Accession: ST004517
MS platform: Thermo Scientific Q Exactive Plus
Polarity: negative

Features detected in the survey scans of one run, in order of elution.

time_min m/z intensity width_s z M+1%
3.08 87.045 2.6e5 4 1 5
3.11 198.937 4.9e5 171 - -
3.12 258.008 1.2e5 7 1 11
3.13 271.178 8.9e4 9 - -
3.17 226.036 1.3e5 8 1 10
3.19 231.135 9.1e5 8 1 11
3.19 225.088 2.3e5 10 1 11
3.19 175.061 1.3e5 8 1 8
3.21 217.120 2.6e5 7 1 9
3.22 88.988 6.2e5 4 - -
3.27 328.152 1.4e5 10 1 15
3.28 207.931 3.6e5 109 - -
3.28 179.035 8.5e4 24 1 11
3.33 306.157 9.0e4 10 - -
3.33 244.130 8.1e4 9 1 12
3.33 227.104 1.7e5 8 1 11
3.36 203.083 2.4e5 73 - -
3.37 228.034 9.4e4 7 - -
3.37 259.130 8.4e5 8 1 11
3.37 197.046 8.7e4 8 - -
3.41 281.099 4.1e5 9 1 9
3.43 89.024 7.6e5 7 - -
3.46 214.880 1.9e5 59 1 3
3.46 258.146 8.2e4 8 1 15
3.47 235.927 3.6e5 392 - -
3.48 218.997 8.0e4 7 1 9
3.48 89.024 7.6e5 13 - -
3.50 88.988 6.5e5 13 - -
3.51 207.088 6.5e5 8 1 8
3.51 241.899 1.9e5 57 - -
3.54 187.861 8.3e4 60 - -
3.56 179.039 1.1e5 6 1 8
3.60 221.067 9.9e4 6 - -
3.64 240.052 4.6e5 7 1 12
3.64 201.125 2.8e5 6 1 11
3.65 147.066 9.0e5 5 1 6
3.67 764.823 9.2e4 6 2 75
3.68 216.981 8.2e4 6 - -
3.69 89.024 7.5e5 8 - -
3.70 231.135 3.8e5 6 1 12
3.70 324.168 1.2e5 7 1 15
3.71 88.988 4.5e5 19 - -
3.74 221.093 1.2e5 6 1 11
3.76 245.097 2.7e5 20 - -
3.77 227.140 1.4e5 9 1 11
3.79 227.997 1.3e5 6 1 10
3.81 116.072 6.1e5 6 1 5
3.81 159.078 2.5e5 6 1 6
3.81 219.051 1.7e5 6 1 10
3.81 331.097 1.6e5 7 1 14
3.81 158.082 1.3e5 12 1 9
3.82 227.104 4.6e5 5 1 11
3.82 308.110 1.2e5 5 1 11
3.83 89.024 7.7e5 7 - -
3.88 273.109 1.6e5 6 1 14
3.88 325.188 7.7e4 8 1 14
3.89 153.019 5.2e5 4 - -
3.89 629.260 1.3e5 3 2 66
3.90 112.986 5.5e5 96 - -
3.91 285.055 1.3e5 6 1 12
3.91 153.019 5.9e5 3 1 8
3.91 259.130 4.9e5 5 1 12
3.93 239.997 1.5e5 4 1 11
3.93 297.109 1.3e5 5 1 15
3.93 340.115 9.3e4 6 1 14
3.93 325.152 2.0e5 12 1 15
3.96 165.031 1.6e5 4 1 9
3.97 89.024 7.8e5 6 - -
3.99 204.030 7.6e4 5 1 12
4.01 216.088 3.1e5 5 1 10
4.02 89.024 7.5e5 8 - -
4.03 184.062 4.2e5 5 1 8
4.03 188.987 1.8e5 6 1 7
4.04 357.076 9.4e5 10 1 15
4.04 354.106 1.1e5 3 1 10
4.06 229.156 6.8e5 5 1 12
4.09 316.115 7.9e4 5 - -
4.10 249.125 1.6e5 4 1 13
4.12 200.057 1.1e5 5 1 9
4.12 193.054 8.6e4 5 1 9
4.13 207.033 1.6e5 4 1 10
4.15 185.043 1.2e5 6 1 7
4.15 216.981 1.1e5 6 - -
4.15 261.978 8.2e4 5 - -
4.15 269.115 1.4e5 5 1 13
4.15 284.125 1.3e5 7 1 11
4.20 145.051 3.3e5 5 1 6
4.20 600.731 2.1e5 3 2 53
4.20 246.992 1.4e5 4 1 7
4.21 297.109 6.1e5 3 1 15
4.21 360.105 3.6e5 3 1 14
4.21 362.139 7.7e4 4 1 14
4.24 112.986 5.5e5 19 - -
4.25 176.039 3.9e5 5 1 6
4.28 230.997 2.3e5 4 1 9
4.28 515.248 9.8e4 6 1 26
4.29 351.193 1.1e5 3 1 20
4.30 223.073 2.5e5 4 1 11
4.30 180.067 2.3e5 4 1 10
4.31 392.120 3.5e5 5 1 18
4.31 290.089 2.2e5 7 1 11
4.31 319.050 8.0e4 4 1 12
4.32 395.267 2.2e5 5 1 21
4.32 230.013 1.2e5 4 1 10
4.32 313.105 1.1e5 8 - -
4.32 251.104 7.6e4 4 1 14
4.35 300.055 8.0e4 4 1 18
4.36 345.113 3.5e5 3 1 13
4.36 274.040 1.2e5 4 1 12
4.39 89.024 7.9e5 14 - -
4.39 207.034 8.3e4 5 - -
4.39 112.986 5.4e5 8 - -
4.40 161.082 4.1e5 4 1 7
4.41 472.159 2.3e5 3 1 21
4.41 253.120 1.0e5 4 1 14
4.43 373.173 2.2e5 4 1 16
4.44 123.045 5.8e5 4 1 7
4.44 240.052 9.3e4 5 1 13
4.45 187.061 2.0e5 5 1 8
4.46 315.066 7.8e4 4 - -
4.46 516.231 7.7e4 7 1 20
4.47 195.078 1.4e5 4 1 9
4.47 143.071 1.0e5 8 - -
4.47 227.104 9.0e4 9 1 12
4.48 259.130 7.1e5 4 1 11
4.48 342.088 4.0e5 4 1 12
4.48 158.082 3.9e5 5 1 7
4.48 284.125 1.9e5 6 1 14
4.48 332.125 1.8e5 4 1 18
4.48 189.077 1.6e5 6 1 10
4.48 359.078 1.3e5 4 - -
4.49 221.093 9.1e5 4 1 12
4.50 89.024 8.0e5 27 - -
4.50 204.030 5.6e5 4 1 10
4.50 650.265 1.6e5 3 2 59
4.51 441.152 4.7e5 18 1 21
4.51 446.168 1.4e5 4 1 25
4.51 328.188 9.6e4 5 1 12
4.51 183.030 8.9e4 4 - -
4.51 375.141 8.6e4 4 - -
4.51 360.141 8.5e4 5 - -
4.51 398.168 8.0e4 3 - -
4.52 271.070 3.2e5 7 1 12
4.52 429.154 2.6e5 4 1 27
4.52 249.088 2.6e5 4 1 15
4.52 116.051 2.1e5 4 - -
4.52 391.209 1.4e5 7 1 22
4.52 204.080 1.2e5 4 - -
4.52 431.230 1.1e5 4 1 27
4.52 188.036 1.0e5 17 - -
4.52 665.182 1.0e5 3 1 47
4.52 214.072 8.9e4 4 - -
4.53 112.986 6.2e5 12 - -
4.53 349.013 1.5e5 10 1 16
4.53 406.136 1.0e5 3 - -
4.53 457.242 9.4e4 3 1 25
4.53 357.021 8.6e4 8 1 18
4.53 255.051 8.1e4 4 - -
4.54 178.054 8.0e5 5 - -
4.54 404.230 7.5e5 5 1 20
4.54 282.098 8.3e4 4 - -
4.55 290.088 3.5e5 4 1 12
4.56 243.045 2.2e5 4 1 15
4.56 135.045 1.2e5 4 - -
4.56 163.040 1.1e5 4 - -
4.58 429.199 1.2e5 11 1 19
4.58 286.003 1.8e5 4 1 10
4.59 235.109 1.5e5 4 1 12
4.60 295.128 8.6e4 9 - -
4.61 265.120 1.2e5 4 1 14
4.61 285.062 9.6e4 3 1 12
4.62 621.736 1.2e5 3 2 54
4.63 265.093 1.9e5 3 1 10
4.63 389.193 9.6e4 20 1 19
4.64 160.041 1.2e5 4 - -
4.64 258.045 9.7e4 4 1 12
4.65 205.062 8.1e4 3 - -
4.67 354.084 1.3e5 3 1 16
4.68 279.099 2.2e5 4 1 13
4.69 324.023 5.5e5 3 1 11
4.69 387.019 1.5e5 4 1 12
4.69 291.099 1.4e5 3 1 16
4.69 332.162 1.1e5 11 1 19
4.70 230.013 9.3e4 4 - -
4.70 302.136 1.3e5 3 - -
4.71 259.130 5.5e5 4 1 11
4.71 227.998 1.5e5 4 1 9
4.71 295.140 1.4e5 25 - -
4.72 205.072 8.7e4 4 - -
4.73 260.104 1.6e5 4 1 14
4.73 589.227 8.1e4 3 1 35
4.74 315.066 1.7e5 3 1 13
4.75 190.055 9.0e5 4 1 8
4.75 293.115 3.4e5 4 1 15
4.77 222.078 2.3e5 4 1 12
4.77 325.189 1.6e5 8 1 16
4.77 247.109 2.6e5 4 1 13
4.79 342.167 2.6e5 4 1 15
4.79 294.146 1.4e5 3 1 16
4.81 297.067 2.2e5 3 1 13
